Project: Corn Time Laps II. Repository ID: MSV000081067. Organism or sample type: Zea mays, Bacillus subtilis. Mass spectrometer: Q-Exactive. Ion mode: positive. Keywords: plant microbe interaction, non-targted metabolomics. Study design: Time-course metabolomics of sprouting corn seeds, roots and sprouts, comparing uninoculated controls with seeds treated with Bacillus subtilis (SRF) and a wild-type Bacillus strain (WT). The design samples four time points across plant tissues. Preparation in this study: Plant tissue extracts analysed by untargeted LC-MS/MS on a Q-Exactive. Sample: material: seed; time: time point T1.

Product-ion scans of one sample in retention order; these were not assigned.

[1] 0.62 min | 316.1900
abundant, above 40% of base peak: 203.1026
less abundant, 10-40%: 86.0965	183.1493	211.1442	316.1865
low abundance, below 10%: 98.0600	116.0706	153.0546	185.0920	195.0653

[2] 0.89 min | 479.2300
abundant, above 40% of base peak: 251.1365
less abundant, 10-40%: 86.0965	138.0528	154.0840	183.1130	200.1392	228.1342	242.1499	395.1944	407.1935

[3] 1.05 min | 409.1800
abundant, above 40% of base peak: 188.0707
less abundant, 10-40%: 146.0601	205.0973	325.1758
low abundance, below 10%: 144.0809	159.0915	164.1073	230.1390	307.1649	373.1963

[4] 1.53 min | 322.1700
abundant, above 40% of base peak: 225.1212	322.1736
less abundant, 10-40%: 138.0526
low abundance, below 10%: 110.0710	112.0370	164.0684	209.0902

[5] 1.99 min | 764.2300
abundant, above 40% of base peak: 166.0499	194.0448	212.0554
low abundance, below 10%: 183.1495	247.1107	248.1144	279.1331	360.1959	361.1971	447.3480

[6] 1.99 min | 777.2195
abundant, above 40% of base peak: 166.0499	194.0448	196.0604	224.0555
less abundant, 10-40%: 181.0370	212.0554	242.0658
low abundance, below 10%: 137.0471	138.0549	153.0545

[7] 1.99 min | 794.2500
abundant, above 40% of base peak: 196.0605	224.0556	242.0659
less abundant, 10-40%: 166.0500	194.0448	212.0555
low abundance, below 10%: 137.0470	153.0544	181.0370	447.3465

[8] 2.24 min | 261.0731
abundant, above 40% of base peak: 261.0730
less abundant, 10-40%: 86.0965	120.0808
low abundance, below 10%: 233.1643

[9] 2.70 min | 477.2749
abundant, above 40% of base peak: 263.1390
less abundant, 10-40%: 187.1441	315.1673	357.1789	364.2222
low abundance, below 10%: 86.0966	120.0812	208.0689	215.1391	267.1684

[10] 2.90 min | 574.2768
abundant, above 40% of base peak: 353.1478	412.2211	574.2747
less abundant, 10-40%: 140.0683	454.2317
low abundance, below 10%: 86.0965	299.1367	395.1959	424.2212	538.2535

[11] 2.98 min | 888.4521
abundant, above 40% of base peak: 147.0441
less abundant, 10-40%: 204.1021	888.4513
low abundance, below 10%: 119.0487	162.0553	203.1194	366.1547	436.2419	454.2567	600.2934

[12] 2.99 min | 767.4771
abundant, above 40% of base peak: 177.0548
less abundant, 10-40%: 86.0964	145.0285	203.1023	211.1444	298.1762
low abundance, below 10%: 183.1497	242.1491	413.2393	652.4084

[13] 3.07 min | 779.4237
abundant, above 40% of base peak: 263.1386
less abundant, 10-40%: 86.0965	320.1613	322.1754	340.1872	350.1719	368.1834	463.2547
low abundance, below 10%: 332.1602	433.2459

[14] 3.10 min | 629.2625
abundant, above 40% of base peak: 147.0441	204.1019	437.2079	629.2601
less abundant, 10-40%: 163.0390	220.0970	234.1129	275.1741	291.1694
low abundance, below 10%: 86.0964

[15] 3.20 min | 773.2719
abundant, above 40% of base peak: 177.0548
less abundant, 10-40%: 145.0286	167.0696	181.0495	233.0815	417.1546	433.1736
low abundance, below 10%: 86.0965	263.0903	732.4628

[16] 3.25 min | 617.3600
abundant, above 40% of base peak: 86.0966	263.1390
less abundant, 10-40%: 242.1502
low abundance, below 10%: 183.1491	197.1285	226.1184	327.2397	355.2343	376.2233	412.1626

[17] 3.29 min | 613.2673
abundant, above 40% of base peak: 147.0442	204.1022	613.2664
less abundant, 10-40%: 218.1179	275.1754	421.2127
low abundance, below 10%: 112.1120	119.0492	258.1491	302.1855

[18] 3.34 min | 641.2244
abundant, above 40% of base peak: 167.0702	181.0496	201.0545	233.0810	234.0890
less abundant, 10-40%: 173.0603	219.0651	385.1282	416.1469	641.2276

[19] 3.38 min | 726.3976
abundant, above 40% of base peak: 147.0442	726.3950
less abundant, 10-40%: 204.1020	580.3588
low abundance, below 10%: 86.0966	218.1184	274.1912	275.1754	292.2011	438.2407

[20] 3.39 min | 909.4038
abundant, above 40% of base peak: 145.0609	177.0548	279.1696	477.2005
less abundant, 10-40%: 145.0287	179.0490	205.0473	233.0588	455.2131	471.1638

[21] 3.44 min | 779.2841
abundant, above 40% of base peak: 177.0548
less abundant, 10-40%: 145.0285	265.1545	441.2022
low abundance, below 10%: 117.0337	248.1288	291.1332	321.0967	361.0911	603.2548

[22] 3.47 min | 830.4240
abundant, above 40% of base peak: 147.0442	204.1019	213.1275	812.4117
less abundant, 10-40%: 203.1176	274.1895	292.2014	438.2383	666.3726
low abundance, below 10%: 275.1733

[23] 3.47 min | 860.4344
abundant, above 40% of base peak: 177.0546	204.1020	213.1274	468.2512	842.4250
less abundant, 10-40%: 145.0284	147.0437	275.1752	292.2011	322.2125

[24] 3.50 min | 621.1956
abundant, above 40% of base peak: 621.1945
less abundant, 10-40%: 86.0966
low abundance, below 10%: 87.9860	120.0455	121.0837	145.1912	215.0693	424.1161

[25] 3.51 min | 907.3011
abundant, above 40% of base peak: 205.0473
less abundant, 10-40%: 455.1327	469.1450	907.2947
low abundance, below 10%: 90.9050	177.0548	425.1191	451.1357	577.3979	699.6661

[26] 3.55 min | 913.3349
abundant, above 40% of base peak: 463.1839	913.3336
less abundant, 10-40%: 242.0776	287.1356
low abundance, below 10%: 106.0263	129.8519	137.0687	207.0653	223.8252	256.0936

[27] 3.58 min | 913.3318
abundant, above 40% of base peak: 463.1845	913.3320
less abundant, 10-40%: 242.0786	287.1353
low abundance, below 10%: 106.0262	137.0683	150.8696	177.0550	411.1945	849.7248

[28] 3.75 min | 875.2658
abundant, above 40% of base peak: 177.0546	205.0472
less abundant, 10-40%: 167.0707	875.2720
low abundance, below 10%: 137.0595	145.0284	181.0494	291.1325	565.2086	650.1949

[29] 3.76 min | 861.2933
abundant, above 40% of base peak: 175.0365	861.2906
less abundant, 10-40%: 453.1519
low abundance, below 10%: 134.9439	174.9367	177.0545	199.0683	304.7725	593.1855	758.2368

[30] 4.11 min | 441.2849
abundant, above 40% of base peak: 177.0549	441.2824
less abundant, 10-40%: 145.0286
low abundance, below 10%: 100.9095	265.1547

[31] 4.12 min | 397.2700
abundant, above 40% of base peak: 306.2054	352.2121
less abundant, 10-40%: 116.0707
low abundance, below 10%: 334.2044

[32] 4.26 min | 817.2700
abundant, above 40% of base peak: 145.0287	177.0548
less abundant, 10-40%: 181.0498
low abundance, below 10%: 86.0966	117.0338	158.9191	401.1241	458.0170	557.5224	595.0212

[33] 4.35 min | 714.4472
abundant, above 40% of base peak: 204.1024	348.2895	714.4498
less abundant, 10-40%: 147.0443
low abundance, below 10%: 84.0808	119.0501	147.0623	436.1976	523.2051	666.0848

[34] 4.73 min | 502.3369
abundant, above 40% of base peak: 382.2929	502.3347
less abundant, 10-40%: 340.2820	466.3141
low abundance, below 10%: 81.0701	143.0313	162.0547	210.0717	277.2171	412.3032

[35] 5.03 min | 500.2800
abundant, above 40% of base peak: 457.2324
less abundant, 10-40%: 120.9660	337.2732	439.2218	500.2732
low abundance, below 10%: 95.0853	176.9922	195.0028	359.2549	377.2664

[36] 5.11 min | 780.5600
abundant, above 40% of base peak: 146.9818	184.0734
less abundant, 10-40%: 86.0965	597.4855	721.4787	780.5524
low abundance, below 10%: 81.0701	95.0855	124.9999	575.5017

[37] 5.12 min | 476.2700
abundant, above 40% of base peak: 433.2326
less abundant, 10-40%: 120.9662	313.2730	415.2218	476.2747
low abundance, below 10%: 95.0860	145.9982	176.9920	195.0029	353.2691

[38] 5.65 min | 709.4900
abundant, above 40% of base peak: 134.9818	597.4858
less abundant, 10-40%: 81.0688	95.0841	575.5038	709.4798
low abundance, below 10%: 109.0996	353.2664	379.2823	453.2381

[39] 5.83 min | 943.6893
abundant, above 40% of base peak: 335.2204	613.4464	631.4573	943.6826
less abundant, 10-40%: 647.4489
low abundance, below 10%: 351.3970	353.2292	493.5601	547.3591	717.5775

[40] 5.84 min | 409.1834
abundant, above 40% of base peak: 116.0528	172.1155
less abundant, 10-40%: 204.0883	391.3567
low abundance, below 10%: 83.0857	95.0854	97.1013	128.1432	156.1384	191.1070

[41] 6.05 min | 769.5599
abundant, above 40% of base peak: 334.1649	352.1760
less abundant, 10-40%: 242.1536	270.1481	288.1592	306.1689	316.1543	408.2378
low abundance, below 10%: 195.0029	260.1647

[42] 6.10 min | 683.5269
abundant, above 40% of base peak: 308.1487
less abundant, 10-40%: 216.1379	234.1486	244.1330	262.1432	280.1534	290.1377	326.1599	347.2191
low abundance, below 10%: 647.4817

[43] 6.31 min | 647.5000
abundant, above 40% of base peak: 647.5018
less abundant, 10-40%: 335.2191	367.1096	391.2456	423.1721	479.2346	535.2974	591.3594
low abundance, below 10%: 313.2726	347.1442

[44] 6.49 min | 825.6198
abundant, above 40% of base peak: 334.1649	352.1758
less abundant, 10-40%: 242.1537	288.1585	306.1686	316.1528
low abundance, below 10%: 243.1373	261.1505	270.1481	795.1604

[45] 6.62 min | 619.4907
abundant, above 40% of base peak: 335.2188	619.4919
less abundant, 10-40%: 195.0994	235.1307

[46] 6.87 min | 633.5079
abundant, above 40% of base peak: 633.5076
less abundant, 10-40%: 235.1305	335.2195	349.2361
low abundance, below 10%: 165.0283	195.0984	298.2350	457.3553

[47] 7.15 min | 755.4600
abundant, above 40% of base peak: 755.4596
less abundant, 10-40%: 156.9642	325.2110	453.2379	475.2191
low abundance, below 10%: 225.8057	299.2100	735.9612

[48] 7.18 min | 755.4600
abundant, above 40% of base peak: 755.4602
less abundant, 10-40%: 156.9643	325.2111	453.2366	475.2192
low abundance, below 10%: 140.9750	143.8212	196.9957	478.4664	680.4315

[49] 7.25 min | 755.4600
abundant, above 40% of base peak: 755.4616
less abundant, 10-40%: 156.9640	325.2118	475.2198
low abundance, below 10%: 124.9373	196.9952	386.3945	453.2388	540.0746

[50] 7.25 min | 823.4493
abundant, above 40% of base peak: 755.4624
less abundant, 10-40%: 325.2110	475.2211
low abundance, below 10%: 156.9643	162.2092	206.8249	297.6983	315.9061	453.2370

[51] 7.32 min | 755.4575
abundant, above 40% of base peak: 755.4601
less abundant, 10-40%: 156.9637	325.2109	453.2366	475.2180
low abundance, below 10%: 91.9246	152.9859	196.9942	203.9276	622.5743

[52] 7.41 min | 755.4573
abundant, above 40% of base peak: 755.4604
less abundant, 10-40%: 156.9639	325.2102	475.2195
low abundance, below 10%: 124.9375	261.2484	351.9252	354.1766	453.2325	633.3655

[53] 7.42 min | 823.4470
abundant, above 40% of base peak: 755.4577
less abundant, 10-40%: 325.2101	475.2172
low abundance, below 10%: 156.9641	372.1203	377.7953	629.4630

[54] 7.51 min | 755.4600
abundant, above 40% of base peak: 755.4586
less abundant, 10-40%: 156.9636	325.2097	453.2356	475.2196
low abundance, below 10%: 95.0857	124.9375	700.5569

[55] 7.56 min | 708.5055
abundant, above 40% of base peak: 439.2034	495.2660	551.3284	607.3917	640.4996	663.4547
less abundant, 10-40%: 327.0779	383.1410
low abundance, below 10%: 497.2762	609.3959

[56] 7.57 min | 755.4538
abundant, above 40% of base peak: 755.4592
less abundant, 10-40%: 156.9640	325.2111	453.2359	475.2183
low abundance, below 10%: 124.9375	184.1421	196.9953	221.9898

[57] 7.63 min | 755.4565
abundant, above 40% of base peak: 755.4603
less abundant, 10-40%: 156.9635	325.2090	453.2368	475.2185	687.4476
low abundance, below 10%: 88.0382	124.0783

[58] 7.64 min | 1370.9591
abundant, above 40% of base peak: 439.2035	495.2657	551.3290	607.3915	663.4544
less abundant, 10-40%: 383.1408
low abundance, below 10%: 327.0775	496.2662	664.4546	708.5110

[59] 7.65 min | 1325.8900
abundant, above 40% of base peak: 439.2023	495.2656	551.3271	607.3916
less abundant, 10-40%: 327.0759	383.1411	663.4527
low abundance, below 10%: 313.1589	359.1463	912.9359

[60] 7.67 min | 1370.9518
abundant, above 40% of base peak: 495.2659	551.3289	607.3911	663.4534
less abundant, 10-40%: 383.1409	439.2031
low abundance, below 10%: 327.0795	496.2635	708.5052
